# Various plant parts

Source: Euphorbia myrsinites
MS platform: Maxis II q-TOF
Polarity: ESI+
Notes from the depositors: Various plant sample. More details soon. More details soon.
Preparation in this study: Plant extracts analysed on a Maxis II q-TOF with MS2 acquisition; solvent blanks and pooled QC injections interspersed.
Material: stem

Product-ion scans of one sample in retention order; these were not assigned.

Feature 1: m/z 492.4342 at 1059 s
M/Z|Int.
477.401|14.28
476.401|40.33
475.401|100.00
457.388|7.07
419.353|5.84
223.124|3.72
171.017|4.28
167.071|5.48
149.061|8.57
107.048|3.94

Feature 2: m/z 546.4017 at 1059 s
M/Z|Int.
529.366|8.33
309.149|15.23
283.133|3.61
270.122|15.12
269.119|100.00
205.197|5.49
191.182|4.50
163.149|3.45
137.133|3.46
105.034|3.45

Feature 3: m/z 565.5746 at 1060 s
M/Z|Int.
549.441|18.72
548.439|38.53
547.439|100.00
328.341|14.11
327.339|72.84
310.313|38.82
309.329|50.58
299.306|80.76
282.280|45.72
281.296|52.80

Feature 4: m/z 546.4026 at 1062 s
M/Z|Int.
529.362|5.52
310.153|4.05
309.149|12.65
283.132|6.88
270.123|15.99
269.118|100.00
191.181|7.75
149.135|4.39
137.132|4.43
123.119|4.10

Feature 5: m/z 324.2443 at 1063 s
M/Z|Int.
308.212|18.27
307.212|100.00
289.202|10.57
240.121|3.72
239.115|16.53
223.119|17.68
171.016|13.85
155.025|4.28
137.009|5.80
121.017|4.15

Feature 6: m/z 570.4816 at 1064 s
M/Z|Int.
423.309|3.88
312.190|3.78
311.187|18.60
200.065|9.89
199.063|100.00
182.054|8.37
181.052|81.05
153.056|3.35
113.132|3.00
109.065|8.92

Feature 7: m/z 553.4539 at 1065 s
M/Z|Int.
311.185|5.17
200.065|6.97
199.062|75.44
182.055|13.53
181.051|100.00
153.057|2.91
137.061|3.17
113.133|3.05
109.065|9.74
71.085|2.47

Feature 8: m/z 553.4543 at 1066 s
M/Z|Int.
311.186|6.92
200.067|8.95
199.062|73.05
182.055|9.58
181.052|100.00
153.055|3.98
137.060|4.27
113.133|2.61
109.064|14.40

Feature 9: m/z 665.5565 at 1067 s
M/Z|Int.
518.385|3.85
407.263|3.69
406.258|14.92
295.139|15.04
294.135|75.88
277.128|16.93
276.125|100.00
205.144|4.30
204.140|26.61
121.064|3.82

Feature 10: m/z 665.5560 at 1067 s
M/Z|Int.
518.383|3.84
407.260|3.99
406.260|20.24
295.138|14.98
294.135|85.45
277.127|18.79
276.125|100.00
205.144|3.67
204.140|24.80
174.129|4.67

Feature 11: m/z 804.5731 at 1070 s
M/Z|Int.
443.242|23.94
402.235|15.65
401.233|61.38
383.222|28.27
355.192|19.38
314.184|22.20
313.182|99.02
296.175|18.33
295.171|100.00
267.175|21.69

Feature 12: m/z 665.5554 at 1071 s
M/Z|Int.
407.262|4.50
406.260|15.82
295.138|14.55
294.136|85.55
277.128|18.36
276.125|100.00
205.143|4.45
204.141|29.20
174.130|4.58
121.066|4.35

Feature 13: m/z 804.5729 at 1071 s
M/Z|Int.
769.674|28.15
443.245|22.63
402.235|20.18
401.233|68.51
383.223|28.74
355.191|21.20
314.184|17.47
313.182|100.00
296.174|17.65
295.171|81.64

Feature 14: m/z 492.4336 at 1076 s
M/Z|Int.
477.404|13.07
476.403|44.95
475.401|100.00
474.413|2.75
458.388|3.29
457.389|7.22
239.115|2.18
223.119|3.74
171.015|4.30

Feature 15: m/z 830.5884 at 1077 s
M/Z|Int.
443.242|27.17
401.233|62.50
383.224|29.44
355.190|21.81
314.183|22.03
313.181|100.00
296.174|18.14
295.172|94.34
267.176|22.38
265.254|19.91

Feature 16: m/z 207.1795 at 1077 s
M/Z|Int.
207.177|100.00
190.171|6.59
189.165|74.80
163.152|13.18
149.132|5.25
136.122|6.02
135.117|20.20
133.102|15.71
119.089|12.18
109.099|7.74

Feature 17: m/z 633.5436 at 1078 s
M/Z|Int.
601.483|100.00
597.479|18.32
409.382|31.35
337.273|45.83
336.258|11.00
335.264|40.62
203.186|10.58
191.180|15.84
177.168|12.84
95.088|10.43

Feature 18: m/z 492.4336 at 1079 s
M/Z|Int.
477.403|13.07
476.404|42.21
475.401|100.00
475.298|2.10
474.418|2.42
458.392|2.42
457.390|6.99
239.114|3.34
223.121|3.26
171.016|4.08

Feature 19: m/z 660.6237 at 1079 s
M/Z|Int.
645.594|14.75
644.590|45.34
643.588|100.00
625.569|5.92
392.309|7.70
391.304|15.31
171.016|15.41
155.022|6.74
137.011|5.95
88.076|75.49

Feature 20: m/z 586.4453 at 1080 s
M/Z|Int.
586.437|100.00
531.381|18.27
530.375|57.57
475.322|5.40
474.310|18.97
395.318|3.33
293.158|3.83
284.194|6.07
283.193|18.27
265.180|16.05

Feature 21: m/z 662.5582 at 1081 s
M/Z|Int.
645.590|5.54
644.590|21.55
643.587|29.15
409.381|3.45
391.311|4.33
294.135|4.68
276.125|3.64
171.015|5.60
89.077|6.34
88.076|100.00

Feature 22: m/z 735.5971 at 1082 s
M/Z|Int.
735.588|60.40
651.524|7.09
623.459|7.59
605.454|19.65
522.398|34.69
521.394|100.00
409.270|20.83
392.260|12.34
391.259|55.71
329.251|5.95

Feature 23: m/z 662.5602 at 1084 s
M/Z|Int.
646.593|2.47
645.590|6.55
644.586|13.46
643.587|22.80
409.382|2.54
391.306|4.75
171.015|3.57
89.079|6.09
88.075|100.00

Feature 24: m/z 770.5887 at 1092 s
M/Z|Int.
623.411|15.60
567.348|22.66
511.292|34.52
438.219|17.98
437.216|87.70
382.158|20.90
381.155|100.00
325.093|34.03
307.083|37.65
283.083|17.40

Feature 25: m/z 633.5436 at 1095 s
M/Z|Int.
601.487|49.27
409.385|100.00
217.198|21.02
205.198|30.27
201.165|11.90
191.182|32.79
177.164|21.20
149.135|21.58
137.132|14.60
95.083|11.71

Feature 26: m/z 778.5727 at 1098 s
M/Z|Int.
575.405|2.26
463.286|2.27
314.184|20.47
313.181|100.00
296.174|3.76
295.170|20.19
285.186|2.36
277.159|2.34
267.175|4.36
151.113|5.69

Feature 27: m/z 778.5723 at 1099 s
M/Z|Int.
575.407|2.51
463.281|2.30
314.184|21.40
313.182|100.00
296.174|3.97
295.171|19.09
285.186|2.58
277.159|2.80
267.176|5.55
151.113|5.15

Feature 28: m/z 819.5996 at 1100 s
M/Z|Int.
819.588|100.00
769.664|3.59
410.387|3.01
409.382|7.34
401.233|2.56
205.202|3.59
191.182|7.02
149.137|2.87
137.132|3.09
109.101|3.73

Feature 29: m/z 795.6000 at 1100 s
M/Z|Int.
795.589|100.00
746.582|7.54
745.582|7.96
688.148|5.65
686.134|7.89
409.375|13.44
313.179|23.18
149.131|6.30
95.085|7.17
88.074|7.89

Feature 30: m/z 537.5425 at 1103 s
M/Z|Int.
537.536|100.00
519.522|1.28
301.317|1.49
300.310|11.32
299.308|56.10
283.284|5.24
282.284|37.18
281.297|36.35

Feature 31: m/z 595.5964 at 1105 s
M/Z|Int.
538.538|36.67
537.532|100.00
409.383|35.79
299.305|37.16
282.278|18.09
217.193|16.72
191.180|46.19
189.164|28.44
189.092|25.85
121.101|15.99

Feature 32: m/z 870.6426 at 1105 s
M/Z|Int.
681.453|18.02
621.433|20.24
510.313|23.17
509.311|80.96
436.234|24.16
397.187|46.75
380.173|32.86
379.176|47.22
362.162|17.08
323.114|100.00

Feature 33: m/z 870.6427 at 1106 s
M/Z|Int.
793.583|26.46
681.454|26.64
621.436|28.71
510.314|26.93
509.312|95.07
436.234|26.78
397.187|51.03
380.174|28.59
379.177|48.32
323.114|100.00

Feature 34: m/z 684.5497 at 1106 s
M/Z|Int.
426.258|14.60
425.255|55.66
351.181|12.85
313.130|48.05
295.120|28.66
257.068|23.07
240.060|9.70
239.057|100.00
221.046|9.12
149.061|10.39

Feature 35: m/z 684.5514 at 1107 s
M/Z|Int.
537.377|12.89
425.254|57.71
315.142|12.15
314.133|13.85
313.131|92.63
295.119|42.97
257.069|20.79
240.060|12.18
239.058|100.00
149.061|14.83

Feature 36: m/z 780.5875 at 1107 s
M/Z|Int.
577.423|10.11
314.183|16.93
313.181|65.72
296.174|24.28
295.171|100.00
277.160|11.00
268.181|9.58
267.176|47.19
253.123|8.12
151.113|13.78

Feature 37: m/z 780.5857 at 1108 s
M/Z|Int.
577.425|15.26
314.186|17.07
313.181|76.12
296.173|16.83
295.171|100.00
277.160|10.21
268.179|8.18
267.176|43.92
253.124|7.08
151.114|9.99

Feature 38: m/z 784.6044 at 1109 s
M/Z|Int.
596.425|17.98
595.422|46.66
465.288|32.59
409.224|33.59
354.166|17.42
353.162|100.00
297.099|70.26
280.091|13.59
279.089|89.21
235.098|16.93

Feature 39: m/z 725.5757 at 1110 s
M/Z|Int.
708.651|45.97
425.377|26.51
409.388|100.00
280.267|17.71
217.199|44.82
205.196|41.63
191.181|22.17
177.168|24.11
163.148|29.81
88.078|22.46

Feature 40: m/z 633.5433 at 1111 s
M/Z|Int.
601.491|31.74
410.387|11.15
409.387|100.00
217.195|12.34
205.197|36.57
192.184|9.33
191.184|38.01
149.133|9.52
135.120|15.34
109.099|12.71

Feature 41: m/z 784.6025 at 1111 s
M/Z|Int.
596.426|14.56
595.423|39.55
465.287|24.87
409.225|22.39
354.166|18.92
353.162|100.00
297.100|58.30
280.093|13.32
279.089|88.13
235.099|14.32

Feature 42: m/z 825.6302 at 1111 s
M/Z|Int.
825.625|34.28
823.657|2.84
666.636|5.22
665.628|35.99
664.739|2.39
664.627|100.00
647.631|7.61
646.618|12.29
325.112|2.80
121.103|3.00

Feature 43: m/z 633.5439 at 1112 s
M/Z|Int.
601.489|100.00
523.403|19.54
522.387|50.10
410.421|22.69
409.410|23.03
409.380|37.70
191.180|28.98
123.117|13.78
121.101|12.74
95.088|21.64

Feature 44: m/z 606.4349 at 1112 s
M/Z|Int.
564.237|30.10
563.234|100.00
415.180|15.91
293.161|7.04
259.172|11.90
220.182|31.27
219.177|80.66
163.114|20.23
149.063|14.39
83.048|10.47

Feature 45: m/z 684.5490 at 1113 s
M/Z|Int.
427.272|25.78
425.258|39.18
315.148|54.25
313.133|55.96
297.137|48.41
295.121|15.70
257.069|31.25
241.075|100.00
239.059|80.96
221.047|23.05

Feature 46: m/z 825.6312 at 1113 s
M/Z|Int.
825.630|23.01
666.647|5.44
665.634|21.83
664.724|4.45
664.632|100.00
647.624|6.05
646.616|16.48
247.258|2.95

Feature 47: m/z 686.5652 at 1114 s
M/Z|Int.
539.398|9.60
427.274|33.06
425.257|10.80
315.148|63.43
313.132|15.50
297.137|51.90
242.077|11.85
241.075|100.00
239.059|19.75
169.053|14.25

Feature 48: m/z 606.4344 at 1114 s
M/Z|Int.
564.241|16.16
563.233|58.64
527.319|9.52
293.152|10.33
265.165|7.28
261.191|7.70
259.174|5.94
219.180|100.00
205.122|8.94
163.112|11.24

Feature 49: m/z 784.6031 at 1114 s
M/Z|Int.
596.428|10.38
595.424|27.76
465.287|16.78
409.226|15.91
354.167|18.10
353.164|100.00
298.104|10.78
297.101|66.36
279.090|55.08
235.101|9.66

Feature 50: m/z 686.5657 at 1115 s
M/Z|Int.
539.402|8.08
427.273|24.16
315.148|42.11
297.137|35.89
259.085|15.05
242.078|10.78
241.075|100.00
239.059|10.16
197.084|7.86
169.053|11.27

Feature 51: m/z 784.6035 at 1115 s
M/Z|Int.
596.427|10.68
595.424|28.54
465.290|15.22
409.227|16.59
354.168|21.78
353.164|100.00
298.105|11.15
297.101|68.26
279.091|48.78
235.100|8.61

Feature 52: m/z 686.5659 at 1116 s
M/Z|Int.
483.335|9.13
427.273|20.58
371.209|10.04
315.147|34.28
297.137|23.44
259.085|19.27
242.077|11.09
241.074|100.00
239.059|8.33
169.052|10.16

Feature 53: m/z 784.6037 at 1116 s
M/Z|Int.
596.428|10.83
595.425|30.22
483.297|7.76
465.288|13.38
409.225|16.60
354.166|20.29
353.163|100.00
298.105|11.33
297.101|81.40
279.090|45.48

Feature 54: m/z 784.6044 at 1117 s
M/Z|Int.
596.426|12.88
595.423|32.42
483.298|9.63
465.287|14.15
409.225|18.59
354.166|19.78
353.163|100.00
298.104|13.89
297.101|93.55
279.090|47.53

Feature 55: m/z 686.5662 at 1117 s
M/Z|Int.
427.270|24.18
425.255|11.69
315.146|41.36
297.136|34.91
259.084|13.79
242.076|12.06
241.074|100.00
239.058|13.57
221.048|15.97
169.052|10.52

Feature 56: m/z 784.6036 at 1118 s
M/Z|Int.
596.425|13.29
595.422|30.83
483.297|10.10
465.286|13.92
409.224|20.84
354.165|20.34
353.162|94.92
298.103|14.59
297.100|100.00
279.089|41.75

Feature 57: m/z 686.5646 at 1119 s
M/Z|Int.
427.270|31.54
425.254|17.32
315.146|54.49
313.131|13.48
297.135|48.71
242.076|10.71
241.073|100.00
239.058|17.65
221.047|15.75
169.051|11.71

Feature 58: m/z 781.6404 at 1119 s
M/Z|Int.
595.421|37.13
522.342|17.07
465.286|14.50
410.219|22.50
409.223|17.49
392.207|25.66
353.161|100.00
336.146|70.95
297.098|95.26
279.089|41.14

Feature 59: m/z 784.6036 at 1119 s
M/Z|Int.
596.425|13.02
595.421|30.64
483.296|11.19
465.286|15.66
409.223|17.80
354.164|20.74
353.162|100.00
298.102|14.16
297.100|93.46
279.089|43.70

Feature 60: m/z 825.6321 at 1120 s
M/Z|Int.
823.660|14.26
679.480|23.74
664.620|26.59
567.349|14.97
437.217|21.34
326.098|12.36
325.094|100.00
313.180|10.48
307.082|32.20
295.169|10.22

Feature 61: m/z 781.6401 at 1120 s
M/Z|Int.
595.421|30.57
522.343|16.64
465.286|14.90
410.218|19.04
409.222|13.64
392.207|24.19
353.160|100.00
336.146|55.32
297.098|76.71
279.089|34.40

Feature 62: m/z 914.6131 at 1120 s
M/Z|Int.
690.479|22.06
689.477|53.76
602.428|35.74
601.421|100.00
481.245|16.19
351.110|34.35
309.148|25.73
291.140|33.33
263.147|19.12
261.128|28.44

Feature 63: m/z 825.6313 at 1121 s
M/Z|Int.
823.654|12.17
679.480|17.04
665.628|19.48
664.622|71.11
567.352|12.72
437.218|20.93
326.100|11.08
325.093|100.00
307.083|35.46
263.095|9.15

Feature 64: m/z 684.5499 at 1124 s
M/Z|Int.
537.378|16.25
425.255|18.02
315.144|10.17
313.129|19.38
295.119|26.54
257.068|9.62
241.072|40.65
240.059|12.68
239.057|100.00
149.061|10.83

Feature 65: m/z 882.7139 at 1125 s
M/Z|Int.
735.538|23.55
624.420|20.53
623.413|49.00
511.290|19.67
448.233|24.30
437.217|29.64
392.169|16.48
381.156|88.87
325.094|100.00
307.083|44.19

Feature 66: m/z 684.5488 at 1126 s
M/Z|Int.
537.376|9.83
425.253|15.93
351.178|7.35
313.130|13.66
295.119|23.97
257.067|9.95
241.073|9.19
240.060|11.86
239.057|100.00
149.061|10.76

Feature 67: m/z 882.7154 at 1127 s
M/Z|Int.
623.414|46.34
511.290|19.29
448.234|24.06
437.219|25.10
392.171|19.73
381.156|90.33
326.097|18.66
325.094|100.00
307.084|46.19
197.083|23.52

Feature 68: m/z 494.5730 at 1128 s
M/Z|Int.
494.567|100.00
478.406|1.32
477.399|2.26
476.403|6.98
475.399|14.16
457.391|1.39
239.117|0.58
223.119|0.76
171.015|1.15

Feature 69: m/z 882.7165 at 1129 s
M/Z|Int.
735.538|18.74
623.414|39.97
448.232|19.96
437.219|26.46
392.171|21.64
381.156|78.76
374.163|17.80
325.093|100.00
307.083|40.01
197.083|21.98

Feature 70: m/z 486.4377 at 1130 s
M/Z|Int.
411.388|3.78
410.387|32.01
409.444|6.15
409.383|100.00
219.212|6.45
217.195|5.52
205.196|7.73
191.181|18.54
137.134|5.56
95.085|4.95

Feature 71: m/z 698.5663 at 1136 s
M/Z|Int.
440.272|8.21
439.270|28.96
328.148|9.39
327.146|54.83
309.135|42.50
271.083|11.77
254.076|13.96
253.073|100.00
209.083|10.90
181.052|20.29

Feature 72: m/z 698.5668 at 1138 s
M/Z|Int.
439.271|23.01
383.207|6.94
328.149|7.66
327.146|42.80
309.135|30.76
271.083|12.38
254.076|12.32
253.074|100.00
209.083|9.87
181.052|16.83

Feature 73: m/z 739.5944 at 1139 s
M/Z|Int.
425.381|32.34
410.384|24.96
409.381|44.80
314.186|19.94
313.182|100.00
295.168|32.77
191.180|22.90
177.166|19.40
151.114|19.85
109.104|27.31

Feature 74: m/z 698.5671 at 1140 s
M/Z|Int.
439.270|24.02
328.149|8.62
327.146|44.92
309.136|34.74
271.083|13.01
254.076|12.89
253.074|100.00
235.063|7.37
209.084|10.21
181.052|17.42

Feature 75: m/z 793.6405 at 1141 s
M/Z|Int.
535.348|8.52
534.345|29.37
422.219|35.60
405.213|10.04
404.209|41.28
366.159|9.69
349.149|18.37
348.146|100.00
258.152|12.01
181.052|20.42

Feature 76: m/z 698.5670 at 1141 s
M/Z|Int.
439.271|21.02
328.149|8.26
327.147|43.07
309.136|32.84
271.084|13.68
254.076|13.48
253.074|100.00
235.063|7.36
209.083|11.55
181.052|19.41

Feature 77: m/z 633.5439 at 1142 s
M/Z|Int.
617.489|28.52
601.490|85.50
410.377|30.10
409.380|100.00
339.298|53.17
335.255|42.75
205.192|28.96
191.184|44.12
149.130|40.94
109.102|37.55

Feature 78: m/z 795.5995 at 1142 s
M/Z|Int.
795.591|12.57
534.344|26.78
422.217|30.62
405.211|11.39
404.208|38.28
366.157|11.76
349.149|24.67
348.146|100.00
258.152|11.47
181.052|21.57

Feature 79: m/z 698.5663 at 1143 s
M/Z|Int.
495.333|6.95
439.271|18.26
383.208|10.16
327.146|29.83
309.136|21.34
271.084|19.80
254.077|13.46
253.074|100.00
209.084|10.42
181.052|17.80

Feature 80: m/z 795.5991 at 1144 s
M/Z|Int.
795.589|12.10
534.344|22.50
423.223|10.02
422.220|28.69
405.211|12.43
404.209|37.55
349.149|22.42
348.147|100.00
258.153|10.31
181.052|25.63

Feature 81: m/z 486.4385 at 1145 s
M/Z|Int.
411.391|5.82
410.389|34.25
409.386|100.00
217.198|10.97
205.198|25.88
203.183|11.53
192.185|7.79
191.182|45.34
149.134|10.75
109.102|7.40

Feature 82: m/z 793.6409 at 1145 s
M/Z|Int.
590.403|9.11
534.341|29.15
478.282|8.32
422.219|31.93
404.209|33.74
366.159|10.61
349.149|19.73
348.147|100.00
258.151|8.32
181.052|16.78

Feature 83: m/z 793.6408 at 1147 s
M/Z|Int.
646.467|12.34
534.343|34.01
478.281|9.54
422.218|43.75
405.213|10.05
404.208|43.90
349.149|18.79
348.146|100.00
258.152|9.30
181.052|22.61

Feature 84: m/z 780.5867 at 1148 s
M/Z|Int.
577.424|2.08
314.186|21.41
313.183|100.00
296.175|4.41
295.171|20.43
285.186|2.03
277.162|2.80
267.178|5.60
151.114|5.03

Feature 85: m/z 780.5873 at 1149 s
M/Z|Int.
763.550|2.11
577.426|2.37
315.188|2.17
314.186|22.17
313.183|100.00
296.175|4.15
295.172|19.93
277.161|2.28
267.177|5.08
151.113|4.95

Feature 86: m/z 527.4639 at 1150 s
M/Z|Int.
411.394|4.64
410.388|31.49
409.385|100.00
217.197|7.04
205.198|13.17
203.183|14.17
191.183|23.95
149.134|7.95
135.117|6.00
109.102|4.88

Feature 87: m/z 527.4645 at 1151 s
M/Z|Int.
411.391|4.59
410.389|33.20
409.384|100.00
217.197|6.85
205.198|12.08
203.181|10.69
191.182|31.10
177.165|4.56
149.134|4.98
109.101|5.80

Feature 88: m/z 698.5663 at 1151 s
M/Z|Int.
439.270|26.81
327.146|28.42
310.140|6.54
309.135|27.10
271.082|8.07
254.076|13.77
253.073|100.00
235.062|11.66
207.069|6.60
163.078|6.53

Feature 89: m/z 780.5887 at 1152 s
M/Z|Int.
763.552|2.10
577.424|2.46
314.186|19.18
313.183|100.00
296.174|3.73
295.172|17.86
285.188|2.28
277.161|2.64
267.176|5.25
151.114|4.70

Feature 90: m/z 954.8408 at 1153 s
M/Z|Int.
486.432|11.78
469.404|3.37
411.391|3.46
410.388|30.93
409.384|100.00
205.198|10.60
203.182|5.32
192.185|3.27
191.181|22.33
149.134|3.65

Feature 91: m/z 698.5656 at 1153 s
M/Z|Int.
495.331|6.93
439.270|25.17
327.145|29.15
310.138|6.11
309.135|28.39
271.085|7.86
254.077|13.33
253.073|100.00
235.063|12.37
207.066|7.41

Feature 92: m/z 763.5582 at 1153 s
M/Z|Int.
314.186|18.86
313.182|100.00
296.174|12.90
295.170|58.69
285.186|5.32
277.156|6.87
267.177|11.18
253.124|5.25
225.128|5.26
151.114|8.20

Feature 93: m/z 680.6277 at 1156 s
M/Z|Int.
680.618|100.00
663.612|31.86
662.607|71.83
644.599|11.15
424.378|11.41
409.384|26.71
298.275|13.27
280.266|40.09
262.255|23.10
109.101|9.62

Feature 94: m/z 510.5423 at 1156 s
M/Z|Int.
508.546|19.20
493.538|12.62
493.441|7.37
492.535|60.16
492.411|7.61
491.532|100.00
491.409|51.03
452.487|8.76
283.175|7.31
255.228|7.61

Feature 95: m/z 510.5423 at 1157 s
M/Z|Int.
510.545|13.02
508.540|9.96
493.535|7.17
493.371|5.71
492.533|41.75
492.413|14.98
491.595|9.69
491.532|100.00
491.413|38.33
452.483|12.66

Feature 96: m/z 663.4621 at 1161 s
M/Z|Int.
663.453|100.00
644.589|11.26
608.396|29.54
607.390|76.81
552.334|10.75
551.329|32.86
495.266|14.56
409.381|8.63
191.182|13.44
88.075|44.68

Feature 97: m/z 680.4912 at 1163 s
M/Z|Int.
665.460|8.33
664.458|46.02
663.456|100.00
608.394|9.64
607.391|21.56
551.328|5.96

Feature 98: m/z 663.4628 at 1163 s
M/Z|Int.
663.453|100.00
644.592|5.15
609.398|5.21
608.391|28.08
607.390|75.44
552.331|19.23
551.328|45.04
496.266|6.00
495.265|19.25
88.076|6.93

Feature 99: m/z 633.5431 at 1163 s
M/Z|Int.
601.551|19.04
601.485|100.00
273.210|14.70
255.234|15.53
245.219|18.42
217.195|23.61
203.180|18.23
149.097|23.40
149.079|15.32
121.101|20.91

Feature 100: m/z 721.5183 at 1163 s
M/Z|Int.
664.453|20.98
663.448|100.00
607.386|25.37
409.382|21.87
